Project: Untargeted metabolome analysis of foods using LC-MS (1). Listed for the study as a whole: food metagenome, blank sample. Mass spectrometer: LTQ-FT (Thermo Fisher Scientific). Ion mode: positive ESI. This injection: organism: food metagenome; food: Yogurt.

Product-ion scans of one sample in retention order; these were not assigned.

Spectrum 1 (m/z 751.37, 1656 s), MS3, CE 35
- main peaks (> 10 %): 733.433, 723.497, 652.382
- other peaks (≤ 10 %): 734.260, 707.429, 581.315

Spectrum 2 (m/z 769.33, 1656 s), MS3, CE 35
- main peaks (> 10 %): 752.499, 751.506, 733.260, 670.398, 653.362, 599.433, 581.249, 564.315, 429.233
- other peaks (≤ 10 %): 715.380, 617.517, 536.458, 530.318

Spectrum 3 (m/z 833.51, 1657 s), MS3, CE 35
- main peaks (> 10 %): 815.594, 797.447, 789.164, 779.427, 700.401, 686.586, 668.297, 650.478, 635.329, 632.354, 548.372, 462.303, 447.263, 342.140

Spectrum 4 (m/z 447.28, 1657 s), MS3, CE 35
- main peaks (> 10 %): 429.263, 411.288, 403.482, 350.070, 332.345, 300.164, 282.220, 249.129, 231.125, 199.077
- other peaks (≤ 10 %): 393.597, 255.199, 147.983

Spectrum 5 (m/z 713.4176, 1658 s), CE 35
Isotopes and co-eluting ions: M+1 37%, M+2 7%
- main peaks (> 10 %): 696.414, 695.477, 566.521, 487.272, 469.322, 452.336, 451.330, 373.306, 367.370, 341.181, 243.160, 227.043, 226.171, 208.979

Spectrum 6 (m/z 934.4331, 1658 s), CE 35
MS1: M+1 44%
- main peaks (> 10 %): 917.553, 788.323, 787.355, 770.341, 769.329, 752.379, 751.363, 747.527, 746.406, 671.316, 670.273, 653.324, 652.343, 599.403

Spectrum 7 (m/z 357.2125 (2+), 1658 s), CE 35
- main peaks (> 10 %): 600.389, 488.384, 487.316, 227.055, 199.044
- other peaks (≤ 10 %): 348.914, 228.128

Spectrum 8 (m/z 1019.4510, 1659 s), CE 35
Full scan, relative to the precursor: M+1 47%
- main peaks (> 10 %): 1001.373, 983.433, 872.519, 854.484, 836.551, 833.486, 573.421, 447.288
- other peaks (≤ 10 %): 797.509, 771.504, 555.369, 548.320, 537.316, 411.382

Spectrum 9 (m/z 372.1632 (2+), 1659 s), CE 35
- main peaks (> 10 %): 499.308, 363.246, 354.430, 245.018, 217.090
- other peaks (≤ 10 %): 596.273, 500.345, 345.353

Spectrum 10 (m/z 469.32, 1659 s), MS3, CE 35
- main peaks (> 10 %): 452.316, 451.443, 341.280, 243.116, 226.181, 209.341
- other peaks (≤ 10 %): 367.268, 356.132, 296.152, 227.086, 225.125

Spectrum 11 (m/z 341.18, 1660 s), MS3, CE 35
- main peaks (> 10 %): 323.691, 313.046, 296.155, 256.186, 228.230, 227.101, 211.162, 198.882, 142.010

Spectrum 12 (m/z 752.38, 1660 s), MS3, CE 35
- main peaks (> 10 %): 734.238, 724.337, 653.356, 652.643, 582.227, 564.178
- other peaks (≤ 10 %): 735.400, 716.133, 708.393, 706.396, 698.456, 635.406

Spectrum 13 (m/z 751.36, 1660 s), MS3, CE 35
- main peaks (> 10 %): 733.514, 723.315, 652.352
- other peaks (≤ 10 %): 715.543, 707.279, 662.563, 635.359, 624.557, 581.220, 351.427

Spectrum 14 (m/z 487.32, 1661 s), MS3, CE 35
- main peaks (> 10 %): 470.243, 469.225, 245.179, 243.144, 226.152, 225.084, 209.012, 208.075, 198.193
- other peaks (≤ 10 %): 452.317, 373.359, 340.305, 191.069, 184.112

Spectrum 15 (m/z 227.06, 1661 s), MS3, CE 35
- main peaks (> 10 %): 199.104

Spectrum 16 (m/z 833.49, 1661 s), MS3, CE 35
- main peaks (> 10 %): 815.462, 797.534, 789.695, 686.491, 650.400, 632.523, 549.457, 548.389, 447.400, 429.135, 282.175
- other peaks (≤ 10 %): 585.631, 567.384, 256.279

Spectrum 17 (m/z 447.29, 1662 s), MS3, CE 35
- main peaks (> 10 %): 429.128, 411.376, 332.027, 299.902, 282.098, 254.297, 249.035, 231.153, 199.094
- other peaks (≤ 10 %): 393.722, 385.710, 360.280, 350.370, 342.358

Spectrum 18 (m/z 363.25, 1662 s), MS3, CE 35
- main peaks (> 10 %): 354.841, 354.187, 345.345, 333.187
- other peaks (≤ 10 %): 340.267, 331.285, 305.694

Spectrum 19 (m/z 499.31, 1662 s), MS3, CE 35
- main peaks (> 10 %): 481.289, 446.350, 352.297, 239.120
- other peaks (≤ 10 %): 398.422, 334.248, 195.087

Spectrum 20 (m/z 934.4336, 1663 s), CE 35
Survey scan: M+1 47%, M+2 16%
- main peaks (> 10 %): 916.419, 787.356, 769.274, 752.428, 751.364, 746.475, 688.329, 670.355, 653.255, 652.323, 599.337, 581.269
- other peaks (≤ 10 %): 759.330, 617.193

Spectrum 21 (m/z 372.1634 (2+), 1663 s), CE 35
- main peaks (> 10 %): 499.308, 363.254, 354.326, 244.981, 217.060
- other peaks (≤ 10 %): 596.299, 500.382

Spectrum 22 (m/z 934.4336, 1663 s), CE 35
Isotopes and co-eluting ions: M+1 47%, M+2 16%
- main peaks (> 10 %): 916.437, 788.419, 787.396, 770.446, 769.341, 752.412, 751.398, 747.419, 746.418, 671.398, 670.287, 653.362, 652.440, 599.392

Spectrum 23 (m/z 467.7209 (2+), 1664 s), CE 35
- main peaks (> 10 %): 787.341, 769.324, 751.454, 617.343, 599.359, 458.746, 449.868, 318.201
- other peaks (≤ 10 %): 746.515, 688.410, 447.256, 148.074

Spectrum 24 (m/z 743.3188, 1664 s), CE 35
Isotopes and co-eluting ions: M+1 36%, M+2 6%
- main peaks (> 10 %): 726.408, 725.347, 596.305, 568.398, 499.301, 483.290
- other peaks (≤ 10 %): 628.422, 578.450, 465.197, 398.321, 352.232

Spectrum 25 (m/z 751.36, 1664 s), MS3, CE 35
- main peaks (> 10 %): 733.439, 723.303, 715.465, 707.545, 652.410
- other peaks (≤ 10 %): 734.415, 634.330, 581.193, 563.356

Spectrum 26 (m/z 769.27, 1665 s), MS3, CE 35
- main peaks (> 10 %): 752.496, 751.406, 733.430, 670.358, 653.431, 652.569, 599.240
- other peaks (≤ 10 %): 724.111, 707.377, 635.217, 601.293, 581.322, 564.122, 470.321

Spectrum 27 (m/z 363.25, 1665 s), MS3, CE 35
- main peaks (> 10 %): 354.285, 345.282, 333.282
- other peaks (≤ 10 %): 340.246

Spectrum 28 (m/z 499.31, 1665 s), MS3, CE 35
- main peaks (> 10 %): 481.243, 446.267, 352.278, 239.128, 195.097
- other peaks (≤ 10 %): 464.129, 398.223, 261.241, 222.090

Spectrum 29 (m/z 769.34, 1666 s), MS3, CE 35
- main peaks (> 10 %): 752.284, 751.335, 733.365, 670.331, 653.125, 599.370
- other peaks (≤ 10 %): 741.314, 734.365, 723.816, 715.528, 707.648, 564.171, 351.623

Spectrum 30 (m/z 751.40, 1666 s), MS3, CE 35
- main peaks (> 10 %): 733.458, 723.612, 652.353, 581.339
- other peaks (≤ 10 %): 734.249, 715.417, 634.243

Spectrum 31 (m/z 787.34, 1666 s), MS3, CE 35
- main peaks (> 10 %): 769.424, 751.462
- other peaks (≤ 10 %): 752.448, 670.122, 653.245

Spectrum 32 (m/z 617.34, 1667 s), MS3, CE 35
- main peaks (> 10 %): 599.405, 581.374
- other peaks (≤ 10 %): 564.044, 563.225

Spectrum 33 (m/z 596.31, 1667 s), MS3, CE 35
- main peaks (> 10 %): 578.451, 568.350, 483.373, 467.285, 463.317
- other peaks (≤ 10 %): 560.589, 552.476, 535.475, 517.296, 516.163, 465.028, 459.091, 352.394, 348.227

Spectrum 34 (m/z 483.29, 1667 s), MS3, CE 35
- main peaks (> 10 %): 465.257, 455.153, 439.270, 437.177
- other peaks (≤ 10 %): 447.077, 396.371, 328.317, 296.190, 239.154

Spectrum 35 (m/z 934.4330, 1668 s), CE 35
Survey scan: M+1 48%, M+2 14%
- main peaks (> 10 %): 916.573, 787.421, 769.325, 752.364, 751.393, 746.421, 670.291, 653.241, 652.337, 617.394, 599.312, 581.311
- other peaks (≤ 10 %): 733.375, 688.484

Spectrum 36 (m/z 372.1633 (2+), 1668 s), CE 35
- main peaks (> 10 %): 499.305, 363.820, 363.215, 354.397, 245.010, 217.108
- other peaks (≤ 10 %): 596.385, 500.357

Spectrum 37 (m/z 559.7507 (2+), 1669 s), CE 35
- main peaks (> 10 %): 972.385, 954.457, 859.379, 615.309, 542.091, 504.221, 486.666
- other peaks (≤ 10 %): 955.456, 734.419, 730.469, 550.688, 260.227

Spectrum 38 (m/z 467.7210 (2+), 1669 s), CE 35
- main peaks (> 10 %): 787.445, 769.371, 751.356, 688.404, 617.407, 599.243, 458.790, 449.778, 318.143
- other peaks (≤ 10 %): 746.467, 548.356, 488.163, 447.242, 148.051

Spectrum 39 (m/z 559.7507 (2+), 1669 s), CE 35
- main peaks (> 10 %): 973.452, 972.441, 955.488, 954.484, 859.362, 748.509, 732.525, 730.382, 615.296, 542.458, 504.214, 499.426, 486.905
- other peaks (≤ 10 %): 860.452

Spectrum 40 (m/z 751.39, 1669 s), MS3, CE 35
- main peaks (> 10 %): 733.346, 723.511, 652.390, 581.366
- other peaks (≤ 10 %): 734.426, 715.562, 707.461, 634.430

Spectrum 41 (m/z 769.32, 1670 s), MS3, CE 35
- main peaks (> 10 %): 752.280, 751.393, 733.478, 707.347, 670.293, 653.239, 652.326, 581.401
- other peaks (≤ 10 %): 741.346, 724.303, 634.919, 617.269, 599.668, 598.991

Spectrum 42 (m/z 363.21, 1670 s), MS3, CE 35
- main peaks (> 10 %): 354.306, 345.905, 345.262
- other peaks (≤ 10 %): 336.194, 333.205

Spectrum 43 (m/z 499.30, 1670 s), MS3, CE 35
- main peaks (> 10 %): 481.488, 446.339, 352.228, 239.164
- other peaks (≤ 10 %): 464.070, 398.277, 334.367, 222.036, 221.294, 195.186

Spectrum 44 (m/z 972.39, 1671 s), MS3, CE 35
- main peaks (> 10 %): 955.388, 954.508, 937.586, 936.580
- other peaks (≤ 10 %): 857.286, 844.300, 826.674, 808.511, 728.555, 710.315, 609.470, 584.780

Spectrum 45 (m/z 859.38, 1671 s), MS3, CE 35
- main peaks (> 10 %): 842.445, 841.475, 824.347, 585.832, 496.457
- other peaks (≤ 10 %): 714.355, 708.086, 706.387, 678.310, 634.462, 598.197, 568.135, 514.292, 355.577

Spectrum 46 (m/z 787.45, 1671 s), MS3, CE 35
- main peaks (> 10 %): 769.417, 751.387, 670.273
- other peaks (≤ 10 %): 752.412, 652.252

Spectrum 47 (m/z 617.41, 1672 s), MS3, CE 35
- main peaks (> 10 %): 599.393, 581.328
- other peaks (≤ 10 %): 563.446

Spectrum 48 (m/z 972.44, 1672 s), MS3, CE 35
- main peaks (> 10 %): 955.448, 954.462, 937.571
- other peaks (≤ 10 %): 936.480, 826.334, 822.020, 808.599, 807.760, 716.133, 713.990, 712.867, 711.959, 698.240, 584.204

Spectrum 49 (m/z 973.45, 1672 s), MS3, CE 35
- main peaks (> 10 %): 956.506, 955.509, 938.572, 937.691, 828.577, 827.358, 729.022
- other peaks (≤ 10 %): 954.190, 862.313, 731.426, 714.452, 627.555, 586.263, 584.422

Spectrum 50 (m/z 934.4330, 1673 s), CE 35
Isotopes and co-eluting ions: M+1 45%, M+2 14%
- main peaks (> 10 %): 916.618, 787.463, 769.312, 752.305, 751.395, 746.492, 688.428, 670.296, 653.369, 652.377, 599.368, 581.280
- other peaks (≤ 10 %): 733.479, 617.337

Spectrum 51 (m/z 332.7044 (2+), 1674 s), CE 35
- main peaks (> 10 %): 536.353, 324.365
- other peaks (≤ 10 %): 517.463, 499.372

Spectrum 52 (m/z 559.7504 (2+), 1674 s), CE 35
- main peaks (> 10 %): 972.424, 954.468, 859.351, 615.369, 542.133, 504.255, 486.660
- other peaks (≤ 10 %): 955.479, 734.355, 730.319, 550.796, 260.126

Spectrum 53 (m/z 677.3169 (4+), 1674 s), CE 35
- main peaks (> 10 %): 836.442, 830.461, 627.590, 623.076
- other peaks (≤ 10 %): 1946.571

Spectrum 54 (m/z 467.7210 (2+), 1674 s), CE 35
- main peaks (> 10 %): 787.432, 769.411, 751.396, 688.356, 617.301, 599.390, 458.740, 449.711, 318.203
- other peaks (≤ 10 %): 746.482, 670.308, 488.308, 447.275, 148.045

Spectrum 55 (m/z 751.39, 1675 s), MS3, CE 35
- main peaks (> 10 %): 734.406, 733.369, 723.393, 652.394
- other peaks (≤ 10 %): 715.445, 634.485, 599.324, 581.283, 563.247

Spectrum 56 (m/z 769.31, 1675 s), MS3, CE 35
- main peaks (> 10 %): 752.384, 751.434, 733.491, 725.408, 670.313, 653.271, 599.406
- other peaks (≤ 10 %): 741.500, 724.226, 716.591, 715.347, 652.409, 617.452, 563.253

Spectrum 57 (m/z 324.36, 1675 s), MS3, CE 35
- main peaks (> 10 %): 316.292, 315.651, 306.438, 294.189, 250.862, 225.171, 166.066, 120.030
- other peaks (≤ 10 %): 301.352, 257.939, 240.135, 232.766, 197.265

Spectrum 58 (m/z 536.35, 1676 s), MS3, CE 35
- main peaks (> 10 %): 518.427, 501.599, 500.340, 371.493, 294.284, 253.849, 240.136
- other peaks (≤ 10 %): 423.218, 360.671, 277.328, 243.231, 215.150

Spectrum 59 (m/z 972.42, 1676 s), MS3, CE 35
- main peaks (> 10 %): 955.478, 954.449, 937.545, 936.534
- other peaks (≤ 10 %): 938.610, 861.713, 857.517, 844.439, 827.524, 826.532, 716.230, 713.660, 712.315, 699.253

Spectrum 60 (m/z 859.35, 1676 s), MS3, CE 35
- main peaks (> 10 %): 842.253, 841.389, 823.456, 806.329
- other peaks (≤ 10 %): 824.616, 788.546, 781.451, 713.322, 708.405, 612.559, 584.537, 567.465, 501.572, 369.108
